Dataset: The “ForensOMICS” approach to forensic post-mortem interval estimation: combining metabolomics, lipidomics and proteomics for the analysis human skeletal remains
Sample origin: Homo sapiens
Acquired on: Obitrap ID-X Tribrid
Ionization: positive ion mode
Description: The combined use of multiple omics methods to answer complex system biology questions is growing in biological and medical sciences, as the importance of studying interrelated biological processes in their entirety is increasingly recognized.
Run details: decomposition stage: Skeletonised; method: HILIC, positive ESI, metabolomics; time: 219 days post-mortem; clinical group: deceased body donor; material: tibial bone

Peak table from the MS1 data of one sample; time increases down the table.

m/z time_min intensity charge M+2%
353.8683 8.70 4.2e4 - -
144.0780 8.71 1.2e5 - -
469.3598 8.71 3.5e4 - -
858.5981 8.71 3.0e4 - -
511.8260 8.71 2.9e4 - -
421.8557 8.72 4.0e4 - -
143.0885 8.73 5.7e4 - -
490.8685 8.73 3.2e4 - -
143.0899 8.74 2.8e4 - -
143.0757 8.75 7.5e4 - -
534.8056 8.75 2.8e4 - -
281.9036 8.76 2.0e5 - -
349.8913 8.76 1.2e5 - -
320.8627 8.76 2.9e4 - -
417.8788 8.77 1.4e5 - -
621.8398 8.77 1.2e5 - -
553.8525 8.77 1.2e5 - -
488.8713 8.77 1.1e5 - -
624.8454 8.77 1.1e5 - -
556.8581 8.77 8.6e4 - -
352.8969 8.77 8.4e4 - -
485.8657 8.77 6.3e4 - -
422.8815 8.77 6.2e4 - -
510.8554 8.77 4.7e4 - -
560.8699 8.77 4.2e4 - -
222.1117 8.77 3.8e4 - -
582.0357 8.77 3.6e4 - -
683.9703 8.77 3.4e4 - -
354.8939 8.77 3.4e4 - -
694.8304 8.77 3.3e4 - -
680.4771 8.77 3.1e4 - -
140.0677 8.77 2.9e4 - -
830.8054 8.77 2.8e4 - -
772.0216 8.77 2.8e4 - -
436.8691 8.77 2.7e4 - -
689.8270 8.78 5.9e4 - -
646.8303 8.78 3.1e4 - -
217.1042 8.79 1.4e5 - -
349.1826 8.79 1.2e5 - -
393.2091 8.79 1.2e5 - -
305.1561 8.79 9.6e4 - -
261.1300 8.79 9.4e4 - -
437.2348 8.79 9.1e4 1 -
481.2608 8.79 7.6e4 - -
525.2865 8.79 5.1e4 - -
173.0778 8.79 4.3e4 - -
639.9438 8.79 3.9e4 - -
569.3124 8.79 3.2e4 - -
727.9959 8.79 3.1e4 2 -
613.3384 8.79 3.1e4 - -
706.4854 8.79 3.0e4 - -
173.4601 8.81 1.8e5 - -
420.8844 8.81 1.2e5 - -
760.8198 8.81 9.4e4 - -
298.0822 8.81 5.4e4 - -
626.8431 8.81 4.3e4 - -
279.1419 8.81 2.9e4 - -
692.8326 8.82 1.0e5 - -
762.8180 8.82 3.6e4 - -
558.8554 8.83 3.6e4 - -
636.8787 8.83 3.1e4 - -
757.8141 8.84 8.6e4 - -
828.8068 8.85 7.4e4 1 -
901.8076 8.85 4.8e4 - -
764.8313 8.85 3.0e4 - -
628.8571 8.85 2.8e4 - -
157.0966 8.86 8.9e4 - -
540.8879 8.86 4.5e4 - -
833.8205 8.86 3.6e4 - -
832.8184 8.87 2.8e4 - -
299.1817 8.89 5.0e4 - -
907.8258 8.92 7.1e4 - -
131.0810 8.92 2.8e4 - -
872.8291 8.94 1.5e5 1 -
940.8163 8.94 1.3e5 1 -
173.4591 8.94 9.7e4 - -
736.8551 8.94 7.1e4 - -
839.3374 8.94 5.1e4 - -
873.3304 8.94 4.9e4 - -
825.8013 8.94 4.6e4 - -
969.7953 8.94 4.4e4 - -
805.3432 8.94 3.3e4 2 -
771.3504 8.94 3.1e4 - -
696.8441 8.94 3.1e4 - -
961.7752 8.94 3.1e4 - -
294.9380 8.95 2.0e5 - -
804.8420 8.95 1.4e5 1 -
907.3243 8.95 4.8e4 - -
765.8335 8.95 3.5e4 1 -
608.8751 8.96 1.0e5 - -
167.0785 8.96 6.8e4 - -
424.8962 8.96 6.4e4 - -
867.8134 8.96 5.9e4 - -
896.7936 8.96 5.5e4 - -
964.7810 8.96 5.1e4 - -
492.8830 8.96 5.0e4 - -
537.6748 8.96 5.0e4 - -
975.3115 8.96 4.7e4 2 -
935.7996 8.96 4.2e4 - -
941.3182 8.96 4.1e4 - -
